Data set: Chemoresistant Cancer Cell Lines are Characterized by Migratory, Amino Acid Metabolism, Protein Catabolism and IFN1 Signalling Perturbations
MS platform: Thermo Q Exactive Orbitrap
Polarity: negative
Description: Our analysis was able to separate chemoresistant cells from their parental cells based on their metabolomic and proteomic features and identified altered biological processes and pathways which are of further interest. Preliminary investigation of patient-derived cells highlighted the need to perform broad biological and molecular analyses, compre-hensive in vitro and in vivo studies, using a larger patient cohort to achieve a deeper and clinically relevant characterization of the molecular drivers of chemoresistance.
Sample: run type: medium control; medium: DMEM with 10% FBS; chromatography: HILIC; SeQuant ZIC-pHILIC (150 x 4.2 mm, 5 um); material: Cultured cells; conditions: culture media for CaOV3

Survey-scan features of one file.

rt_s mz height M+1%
939 323.883 1.8e6 -
939 555.813 1.8e6 -
939 542.808 1.8e6 -
939 513.829 1.7e6 -
939 776.716 1.6e6 -
939 365.874 1.5e6 -
939 860.701 1.4e6 -
939 425.839 1.4e6 -
939 407.864 1.3e6 -
939 478.822 1.2e6 -
939 489.827 9.1e5 -
939 818.710 7.8e5 -
939 312.894 5.4e5 -
940 344.877 2.0e6 -
940 641.775 1.8e6 54
940 608.792 1.8e6 -
940 661.774 1.6e6 -
940 767.741 1.4e6 -
940 714.754 1.2e6 -
940 502.836 1.1e6 -
940 449.856 1.0e6 -
940 514.826 1.0e6 -
940 324.881 9.7e5 -
940 471.837 7.5e5 -
940 355.919 5.0e5 -
941 548.825 1.3e6 -
941 460.848 1.2e6 -
941 533.840 9.8e5 -
941 491.847 9.7e5 -
942 190.954 2.0e6 -
942 219.981 8.6e5 -
942 123.906 7.3e5 -
942 128.980 5.3e5 -
943 833.742 2.1e6 -
943 633.299 1.5e6 -
943 535.859 1.1e6 -
943 463.870 1.1e6 -
943 851.778 9.9e5 -
943 283.264 8.5e5 -
943 92.067 5.9e5 -
943 544.829 5.0e5 -
944 877.704 2.3e6 -
944 983.669 2.2e6 -
944 739.259 1.5e6 -
944 904.760 1.2e6 -
944 377.901 1.2e6 -
944 611.324 8.8e5 -
944 417.893 7.8e5 -
944 174.088 7.1e5 -
945 311.930 2.4e6 -
945 707.768 2.3e6 -
945 666.279 1.5e6 -
945 906.733 1.5e6 -
945 767.413 1.4e6 -
945 527.840 1.1e6 -
945 337.396 9.4e5 -
945 102.990 8.7e5 -
945 373.884 6.2e5 -
945 296.921 5.8e5 -
945 112.744 3.9e5 -
946 683.437 2.7e6 -
946 508.836 1.6e6 -
946 432.369 1.5e6 -
946 185.971 1.3e6 -
946 168.973 1.1e6 -
946 655.288 1.0e6 -
946 150.962 9.2e5 -
946 168.961 9.0e5 -
946 123.971 8.8e5 -
946 928.709 7.0e5 -
946 139.001 5.1e5 -
946 154.062 4.4e5 -
947 886.724 2.6e6 -
947 970.685 2.0e6 -
947 166.009 1.5e6 -
947 256.926 1.5e6 -
947 169.849 1.4e6 -
947 182.810 1.3e6 -
947 527.891 1.1e6 -
947 569.833 1.1e6 -
947 377.937 1.0e6 -
947 186.972 9.5e5 -
947 103.412 8.4e5 -
947 228.969 8.2e5 -
947 323.905 8.2e5 -
947 602.306 6.9e5 -
947 228.901 6.5e5 -
948 443.909 2.1e6 -
948 271.973 2.0e6 -
948 144.027 1.7e6 -
948 648.116 1.3e6 -
948 400.812 1.2e6 -
948 1116.635 1.1e6 -
948 547.826 1.1e6 -
948 314.917 1.1e6 -
948 948.723 1.1e6 -
948 619.841 1.0e6 -
948 981.692 1.0e6 -
948 362.890 9.7e5 -
948 167.851 8.8e5 -
948 224.762 7.4e5 -
948 840.787 7.0e5 -
948 369.406 2.4e6 -
948 231.981 2.0e6 -
948 864.730 2.0e6 -
948 91.639 1.7e6 -
948 798.797 1.6e6 -
948 269.745 1.5e6 -
948 860.044 1.1e6 -
948 505.909 1.0e6 -
948 633.796 1.0e6 -
948 724.771 9.9e5 -
948 143.991 9.8e5 -
948 538.333 8.6e5 -
948 274.925 7.8e5 -
948 1089.631 7.8e5 -
948 315.963 7.4e5 -
948 209.999 7.4e5 -
948 984.171 6.8e5 -
948 549.873 6.5e5 -
948 454.851 6.1e5 -
948 537.370 5.7e5 -
949 165.973 2.5e6 -
949 780.758 2.4e6 -
949 96.988 2.3e6 -
949 758.776 2.2e6 -
949 580.316 1.9e6 -
949 163.963 1.5e6 -
949 421.927 1.4e6 -
949 792.243 1.2e6 -
949 569.333 1.1e6 -
949 357.907 1.1e6 -
949 875.732 1.1e6 -
949 265.749 1.1e6 -
949 161.976 1.0e6 -
949 294.937 9.9e5 -
949 773.431 9.7e5 -
949 422.388 9.6e5 -
949 399.946 7.9e5 -
949 271.743 7.3e5 -
949 774.746 6.7e5 -
949 163.994 5.2e5 -
950 749.759 2.7e6 -
950 267.747 2.3e6 -
950 754.081 1.9e6 -
950 337.945 1.9e6 -
950 855.723 1.6e6 -
950 390.378 1.6e6 57
950 738.111 1.4e6 -
950 845.227 1.4e6 -
950 682.123 1.1e6 -
950 379.387 9.5e5 -
950 710.117 9.1e5 -
950 917.720 8.4e5 -
950 91.636 8.1e5 -
950 716.131 7.9e5 -
950 480.853 7.9e5 -
950 241.921 7.0e5 -
950 344.878 6.9e5 -
950 482.877 6.5e5 -
950 278.711 6.3e5 -
951 409.886 2.2e6 -
951 560.315 1.8e6 -
951 853.751 1.7e6 -
951 772.243 1.4e6 61
951 208.954 1.0e6 -
951 862.771 9.4e5 -
951 767.799 9.1e5 -
951 653.316 8.4e5 -
951 126.017 8.3e5 -
951 268.909 7.8e5 -
951 156.955 6.6e5 -
951 451.329 5.7e5 -
952 652.812 2.8e6 -
952 705.796 2.6e6 -
952 451.877 2.4e6 -
952 124.001 2.1e6 -
952 190.943 1.9e6 -
952 714.814 1.9e6 -
952 725.805 1.9e6 -
952 769.769 1.8e6 -
952 871.788 1.1e6 -
952 272.937 7.6e5 -
952 748.288 7.2e5 -
953 822.750 1.9e6 -
953 145.978 1.8e6 -
953 820.777 1.7e6 -
953 730.782 1.4e6 -
953 939.701 1.2e6 -
953 756.806 1.2e6 -
953 935.758 1.1e6 -
953 661.832 1.0e6 -
953 160.849 9.0e5 -
953 732.427 7.9e5 -
953 468.853 6.2e5 -
953 895.742 6.0e5 -
953 276.713 5.0e5 -
954 683.816 2.8e6 -
954 613.296 2.3e6 -
954 778.787 1.6e6 -
954 207.953 1.3e6 -
954 167.960 1.3e6 -
954 527.340 9.7e5 -
954 703.823 9.6e5 -
954 688.135 9.6e5 -
954 937.732 7.1e5 -
954 158.851 7.1e5 -
954 946.746 7.0e5 -
955 588.840 1.9e6 -
955 789.779 1.5e6 -
955 817.395 1.3e6 -
955 893.770 1.2e6 -
955 560.816 1.1e6 -
955 909.708 8.6e5 -
955 695.306 8.5e5 -
955 930.594 6.9e5 -
956 672.823 1.8e6 -
956 866.715 1.8e6 -
956 719.261 1.7e6 -
956 813.733 1.7e6 -
956 809.788 1.7e6 -
956 882.780 1.4e6 -
956 838.056 1.2e6 -
956 343.877 1.0e6 -
956 1142.615 1.0e6 -
956 376.885 5.3e5 -
956 100.218 4.1e5 -
957 931.690 1.8e6 -
957 950.687 1.6e6 -
957 811.757 1.6e6 -
957 666.780 1.4e6 -
957 702.789 1.0e6 -
957 227.201 8.5e5 -
957 878.204 6.5e5 -
957 600.334 6.4e5 -
957 538.833 5.7e5 -
958 716.787 2.7e6 -
958 96.988 2.0e6 -
958 727.777 1.6e6 -
958 928.715 9.7e5 -
958 188.921 9.3e5 -
958 840.786 8.4e5 -
958 294.876 7.1e5 -
958 380.889 7.0e5 -
958 112.985 6.4e5 -
958 800.769 1.9e6 -
958 202.952 1.3e6 -
958 895.365 1.1e6 -
958 485.351 8.7e5 -
959 441.863 2.5e6 -
959 303.908 2.1e6 -
959 686.279 1.6e6 78
959 992.684 1.2e6 -
959 486.854 1.2e6 -
959 1015.672 1.1e6 -
959 708.801 8.4e5 -
959 379.387 8.0e5 -
959 124.971 6.2e5 -
960 296.906 2.4e6 -
960 315.401 9.3e5 -
960 602.306 7.6e5 -
960 655.789 6.5e5 -
960 719.096 6.3e5 -
960 781.256 5.4e5 -
960 787.809 5.1e5 -
960 100.993 4.8e5 -
961 474.360 1.0e6 -
961 745.815 9.4e5 -
961 716.128 9.2e5 -
961 454.351 8.4e5 -
961 717.443 8.4e5 -
962 732.092 2.1e6 -
962 313.917 1.8e6 -
962 792.746 6.8e5 -
963 379.888 1.5e6 -
963 966.761 1.5e6 -
963 273.925 1.3e6 -
963 862.771 9.6e5 -
963 241.921 8.2e5 -
963 558.343 6.3e5 -
964 493.867 1.6e6 -
964 746.753 6.9e5 -
965 101.989 1.2e6 -
965 146.979 1.1e6 -
965 932.689 1.0e6 -
965 642.323 5.5e5 -
966 622.315 7.9e5 -
966 154.062 5.6e5 -
966 653.315 5.6e5 -
966 92.067 4.3e5 -
966 100.996 4.1e5 -
967 164.964 1.3e6 -
967 463.370 7.8e5 -
967 829.796 6.9e5 -
967 661.454 6.5e5 -
967 162.937 5.7e5 -
968 376.860 5.7e5 -
968 290.932 4.9e5 -
969 882.778 1.1e6 -
969 937.733 7.1e5 -
969 268.909 6.1e5 -
969 353.888 4.1e5 -
970 873.378 6.1e5 -
970 527.841 5.1e5 -
970 364.873 5.0e5 -
971 450.841 5.2e5 -
971 248.894 4.6e5 -
972 825.225 5.4e5 -
972 269.745 5.4e5 -
972 664.307 5.4e5 -
973 864.720 1.2e6 -
973 203.844 5.1e5 -
973 98.967 4.6e5 -
974 140.972 5.1e5 -
974 358.908 4.9e5 -
974 253.958 3.6e5 -
975 134.973 9.5e5 -
975 652.783 6.9e5 -
975 527.337 6.6e5 -
975 162.946 6.5e5 -
975 480.854 5.8e5 -
975 163.994 4.6e5 -
976 577.802 9.1e5 -
976 349.389 4.6e5 -
977 502.837 7.3e5 -
977 686.778 4.6e5 -
977 334.928 4.2e5 -
977 188.967 4.2e5 -
977 396.859 1.7e6 -
977 429.845 1.4e6 -
977 588.793 7.8e5 -
977 460.846 7.7e5 -
977 584.851 6.9e5 -
977 661.774 6.8e5 -
977 372.923 6.4e5 -
977 269.927 4.7e5 -
977 516.351 3.4e5 -
978 308.898 1.4e6 -
978 520.825 1.4e6 -
978 365.873 1.2e6 -
978 988.645 8.6e5 -
978 343.878 6.3e5 -
978 701.806 4.6e5 -
978 531.869 4.4e5 -
979 436.895 2.2e6 -
979 456.893 1.9e6 -
979 564.790 1.8e6 -
979 670.753 1.6e6 -
979 118.951 1.6e6 -
979 471.837 1.3e6 -
979 458.825 1.2e6 -
979 542.807 1.2e6 -
979 354.882 1.0e6 -
979 312.894 9.4e5 -
979 290.897 7.1e5 -
979 595.842 6.6e5 -
979 641.774 6.6e5 -
979 166.963 5.6e5 -
979 220.918 5.4e5 -
979 684.855 4.6e5 -
980 383.914 2.3e6 -
980 403.911 1.7e6 -
980 406.954 1.6e6 -
980 482.828 1.4e6 -
980 512.918 1.3e6 -
980 397.859 6.4e5 -
980 491.847 5.8e5 -
980 562.860 5.2e5 -
980 384.415 3.6e5 -
980 112.985 3.5e5 -
981 449.842 1.4e6 -
981 344.980 1.3e6 -
981 556.908 9.1e5 -
981 555.813 8.3e5 -
981 202.934 8.0e5 -
981 509.875 7.7e5 -
981 401.068 7.2e5 -
981 648.823 6.2e5 -
981 359.912 4.4e5 -
982 300.990 2.5e6 -
982 418.855 2.5e6 -
982 472.926 2.2e6 -
982 578.890 1.5e6 -
982 489.878 1.4e6 -
982 450.944 1.1e6 -
982 350.928 8.7e5 -
982 860.698 6.8e5 -
983 304.900 1.4e6 -
983 648.772 1.1e6 -
983 476.836 1.0e6 -
983 513.828 8.9e5 41
983 542.860 8.4e5 -
983 414.861 8.0e5 -
983 425.906 5.9e5 -
983 368.958 3.5e5 -
984 407.864 1.1e6 -
984 392.880 9.9e5 -
984 136.962 8.4e5 -
986 364.873 5.9e5 -
986 140.972 3.6e5 -
